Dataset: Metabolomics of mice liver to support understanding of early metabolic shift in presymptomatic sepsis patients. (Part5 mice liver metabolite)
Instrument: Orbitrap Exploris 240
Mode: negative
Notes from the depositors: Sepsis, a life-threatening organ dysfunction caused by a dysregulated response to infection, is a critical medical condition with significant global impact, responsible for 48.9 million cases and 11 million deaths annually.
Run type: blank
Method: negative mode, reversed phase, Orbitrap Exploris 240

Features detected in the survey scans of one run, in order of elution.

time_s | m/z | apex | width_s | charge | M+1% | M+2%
481 | 202.929 | 3.1e4 | 20 | - | - | -
481 | 790.696 | 3.0e4 | 5 | - | - | -
481 | 162.934 | 2.9e4 | 11 | - | - | -
481 | 673.743 | 2.4e4 | 3 | - | - | -
482 | 226.966 | 8.4e4 | 86 | - | - | -
482 | 219.951 | 7.7e4 | 29 | - | - | -
482 | 488.828 | 7.3e4 | 60 | - | - | -
482 | 534.781 | 6.6e4 | 79 | - | - | -
482 | 191.932 | 5.4e4 | 24 | - | - | -
482 | 738.767 | 4.6e4 | 24 | - | - | -
482 | 237.931 | 4.4e4 | 30 | - | - | -
482 | 342.854 | 4.3e4 | 49 | - | - | -
482 | 297.925 | 4.2e4 | 41 | - | - | -
482 | 306.908 | 3.6e4 | 16 | - | - | -
482 | 466.794 | 3.6e4 | 5 | - | - | -
482 | 189.940 | 3.4e4 | 50 | - | - | -
482 | 464.880 | 3.1e4 | 9 | - | - | -
482 | 690.693 | 2.7e4 | 5 | - | - | -
482 | 557.813 | 2.5e4 | 4 | - | - | -
483 | 102.934 | 8.4e4 | 10 | - | - | -
483 | 602.765 | 2.9e4 | 5 | - | - | -
483 | 417.849 | 2.5e4 | 5 | - | - | -
483 | 294.954 | 4.7e4 | 66 | - | - | -
483 | 657.749 | 4.4e4 | 36 | - | - | -
483 | 538.802 | 2.9e4 | 5 | - | - | -
483 | 138.020 | 2.7e4 | 11 | - | - | -
484 | 486.786 | 5.2e4 | 32 | - | - | -
484 | 175.961 | 4.5e4 | 31 | - | - | -
484 | 517.779 | 4.3e4 | 41 | - | - | -
484 | 487.994 | 4.3e4 | 3 | - | - | -
484 | 488.779 | 3.2e4 | 7 | - | - | -
484 | 128.871 | 2.8e4 | 11 | - | - | -
484 | 149.004 | 2.6e4 | 5 | - | - | -
485 | 219.950 | 6.6e4 | 6 | - | - | -
485 | 548.091 | 5.8e4 | 3 | - | - | -
485 | 610.810 | 5.0e4 | 68 | - | - | -
485 | 538.826 | 4.2e4 | 14 | - | - | -
485 | 744.784 | 4.0e4 | 44 | - | - | -
485 | 616.768 | 3.9e4 | 19 | - | - | -
485 | 498.785 | 3.8e4 | 20 | - | - | -
485 | 402.867 | 3.6e4 | 34 | - | - | -
485 | 114.949 | 2.4e4 | 4 | - | - | -
485 | 507.876 | 3.8e4 | 42 | - | - | -
485 | 270.971 | 3.5e4 | 11 | - | - | -
485 | 390.873 | 3.4e4 | 12 | - | - | -
485 | 105.017 | 2.5e4 | 7 | - | - | -
485 | 130.875 | 2.5e4 | 7 | - | - | -
486 | 278.890 | 4.7e4 | 62 | - | - | -
486 | 598.780 | 3.4e4 | 7 | - | - | -
486 | 414.851 | 3.1e4 | 7 | - | - | -
486 | 288.936 | 2.5e4 | 13 | - | - | -
487 | 369.987 | 9.6e4 | 3 | - | - | -
487 | 394.085 | 8.1e4 | 3 | - | - | -
487 | 371.983 | 5.5e4 | 3 | - | - | -
487 | 376.065 | 4.5e4 | 3 | - | - | -
487 | 343.893 | 4.3e4 | 55 | - | - | -
487 | 89.941 | 2.8e4 | 9 | - | - | -
487 | 199.900 | 4.9e4 | 53 | - | - | -
487 | 386.860 | 3.8e4 | 5 | - | - | -
487 | 158.939 | 3.8e4 | 68 | - | - | -
487 | 312.172 | 3.5e4 | 50 | - | - | -
487 | 124.891 | 3.2e4 | 22 | - | - | -
487 | 519.778 | 3.0e4 | 16 | - | - | -
488 | 187.842 | 3.0e4 | 3 | - | - | -
488 | 244.884 | 2.4e4 | 3 | - | - | -
489 | 233.861 | 9.1e4 | 64 | - | - | -
489 | 219.950 | 7.9e4 | 5 | - | - | -
489 | 576.862 | 3.4e4 | 35 | - | - | -
489 | 481.793 | 3.1e4 | 7 | - | - | -
489 | 75.009 | 3.0e4 | 5 | - | - | -
489 | 102.957 | 2.6e4 | 6 | - | - | -
489 | 493.819 | 2.3e4 | 5 | - | - | -
489 | 324.835 | 5.1e4 | 39 | - | - | -
489 | 209.919 | 4.3e4 | 16 | - | - | -
489 | 160.893 | 3.9e4 | 54 | - | - | -
489 | 365.884 | 3.3e4 | 7 | - | - | -
489 | 318.872 | 3.3e4 | 9 | - | - | -
489 | 474.192 | 3.3e4 | 16 | - | - | -
489 | 251.938 | 2.8e4 | 10 | - | - | -
489 | 236.920 | 2.5e4 | 9 | - | - | -
490 | 212.921 | 4.5e4 | 61 | - | - | -
490 | 87.925 | 3.7e4 | 25 | - | - | -
490 | 321.872 | 3.3e4 | 32 | - | - | -
490 | 314.848 | 3.1e4 | 16 | - | - | -
491 | 295.137 | 4.1e4 | 10 | - | - | -
491 | 274.960 | 2.6e4 | 6 | - | - | -
491 | 223.901 | 8.8e4 | 7 | - | - | -
491 | 212.911 | 8.4e4 | 4 | - | - | -
491 | 200.859 | 6.8e4 | 9 | - | - | -
491 | 362.941 | 5.5e4 | 24 | - | - | -
491 | 523.775 | 5.3e4 | 72 | - | - | -
491 | 142.929 | 3.3e4 | 9 | - | - | -
491 | 515.823 | 2.6e4 | 16 | - | - | -
492 | 190.934 | 6.4e4 | 67 | - | - | -
492 | 165.933 | 5.3e4 | 56 | - | - | -
492 | 88.933 | 4.3e4 | 57 | - | - | -
492 | 556.817 | 4.0e4 | 75 | - | - | -
492 | 147.939 | 3.7e4 | 60 | - | - | -
492 | 355.849 | 3.7e4 | 8 | - | - | -
492 | 802.561 | 3.3e4 | 4 | - | - | -
492 | 284.878 | 3.2e4 | 17 | - | - | -
492 | 611.717 | 2.9e4 | 9 | - | - | -
492 | 223.951 | 2.6e4 | 8 | - | - | -
492 | 333.865 | 2.6e4 | 16 | - | - | -
492 | 602.765 | 2.4e4 | 14 | - | - | -
493 | 223.901 | 1.0e5 | 3 | - | - | -
493 | 312.851 | 8.4e4 | 55 | - | - | -
493 | 106.944 | 4.8e4 | 60 | - | - | -
493 | 204.018 | 4.6e4 | 60 | - | - | -
493 | 514.894 | 4.5e4 | 64 | - | - | -
493 | 294.880 | 4.4e4 | 34 | - | - | -
493 | 309.857 | 4.0e4 | 69 | - | - | -
493 | 105.017 | 3.5e4 | 3 | - | - | -
493 | 348.839 | 3.3e4 | 32 | - | - | -
493 | 621.766 | 3.2e4 | 5 | - | - | -
493 | 790.695 | 3.1e4 | 10 | - | - | -
493 | 557.814 | 2.8e4 | 5 | - | - | -
493 | 84.991 | 2.5e4 | 11 | - | - | -
493 | 656.715 | 8.4e4 | 37 | - | - | -
493 | 318.798 | 4.9e4 | 53 | - | - | -
493 | 437.222 | 4.0e4 | 3 | - | - | -
493 | 766.694 | 3.4e4 | 11 | - | - | -
493 | 173.876 | 3.2e4 | 9 | - | - | -
493 | 336.846 | 3.0e4 | 20 | - | - | -
493 | 407.879 | 2.9e4 | 12 | - | - | -
493 | 679.704 | 2.9e4 | 8 | - | - | -
494 | 184.856 | 5.9e4 | 38 | - | - | -
494 | 439.888 | 5.8e4 | 73 | - | - | -
494 | 738.767 | 4.4e4 | 17 | - | - | -
494 | 330.827 | 3.7e4 | 5 | - | - | -
495 | 219.950 | 9.0e4 | 13 | - | - | -
495 | 216.883 | 6.9e4 | 46 | - | - | -
495 | 593.796 | 5.7e4 | 60 | - | - | -
495 | 198.932 | 4.9e4 | 70 | - | - | -
495 | 346.863 | 3.9e4 | 45 | - | - | -
495 | 451.808 | 3.3e4 | 18 | - | - | -
495 | 488.781 | 2.4e4 | 6 | - | - | -
495 | 357.922 | 3.8e4 | 16 | - | - | -
495 | 414.851 | 3.2e4 | 6 | - | - | -
495 | 159.008 | 3.1e4 | 33 | - | - | -
495 | 532.788 | 2.6e4 | 10 | - | - | -
495 | 464.880 | 2.5e4 | 5 | - | - | -
496 | 216.864 | 9.9e4 | 37 | - | - | -
496 | 452.923 | 4.9e4 | 76 | - | - | -
496 | 673.742 | 4.6e4 | 12 | - | - | -
496 | 136.984 | 3.7e4 | 31 | - | - | -
496 | 181.907 | 3.7e4 | 9 | - | - | -
496 | 319.890 | 3.0e4 | 6 | - | - | -
496 | 156.895 | 3.0e4 | 20 | - | - | -
496 | 426.103 | 2.6e4 | 7 | - | - | -
496 | 482.810 | 2.6e4 | 5 | - | - | -
496 | 201.867 | 2.5e4 | 5 | - | - | -
497 | 672.779 | 4.9e4 | 18 | - | - | -
497 | 544.818 | 4.2e4 | 75 | - | - | -
497 | 174.865 | 3.1e4 | 11 | - | - | -
497 | 159.887 | 2.7e4 | 26 | - | - | -
497 | 365.884 | 2.4e4 | 13 | - | - | -
497 | 195.874 | 9.0e4 | 55 | - | - | -
497 | 670.780 | 6.9e4 | 35 | - | - | -
497 | 206.855 | 5.1e4 | 57 | - | - | -
497 | 349.903 | 4.9e4 | 52 | - | - | -
497 | 271.874 | 3.2e4 | 9 | - | - | -
497 | 283.137 | 3.2e4 | 3 | - | - | -
497 | 214.880 | 3.1e4 | 26 | - | - | -
497 | 573.789 | 3.1e4 | 25 | - | - | -
497 | 240.855 | 2.9e4 | 16 | - | - | -
497 | 195.904 | 2.9e4 | 9 | - | - | -
497 | 202.929 | 2.8e4 | 5 | - | - | -
498 | 688.752 | 6.1e4 | 83 | - | - | -
498 | 260.917 | 4.7e4 | 5 | - | - | -
498 | 162.934 | 3.4e4 | 12 | - | - | -
498 | 477.778 | 3.2e4 | 18 | - | - | -
498 | 179.903 | 3.0e4 | 8 | - | - | -
498 | 146.943 | 2.8e4 | 17 | - | - | -
498 | 126.905 | 2.4e4 | 5 | - | - | -
498 | 754.740 | 5.6e4 | 55 | - | - | -
498 | 550.799 | 3.6e4 | 7 | - | - | -
498 | 131.944 | 3.6e4 | 28 | - | - | -
498 | 262.858 | 2.8e4 | 5 | - | - | -
498 | 215.862 | 2.7e4 | 20 | - | - | -
499 | 213.873 | 9.2e4 | 61 | - | - | -
499 | 102.934 | 7.8e4 | 12 | - | - | -
499 | 446.161 | 5.2e4 | 67 | - | - | -
499 | 394.818 | 3.3e4 | 29 | - | - | -
499 | 690.750 | 3.3e4 | 5 | - | - | -
499 | 105.017 | 3.2e4 | 5 | - | - | -
499 | 778.711 | 3.2e4 | 7 | - | - | -
499 | 244.884 | 2.5e4 | 5 | - | - | -
499 | 372.899 | 2.3e4 | 5 | - | - | -
500 | 524.849 | 9.5e4 | 65 | - | - | -
500 | 171.886 | 4.5e4 | 55 | - | - | -
500 | 654.805 | 3.4e4 | 32 | - | - | -
500 | 468.817 | 2.6e4 | 6 | - | - | -
500 | 166.994 | 2.4e4 | 6 | - | - | -
500 | 478.777 | 5.3e4 | 30 | - | - | -
500 | 556.764 | 5.1e4 | 71 | - | - | -
500 | 257.919 | 4.4e4 | 71 | - | - | -
500 | 251.938 | 4.0e4 | 28 | - | - | -
500 | 157.863 | 3.5e4 | 3 | - | - | -
500 | 102.957 | 2.9e4 | 9 | - | - | -
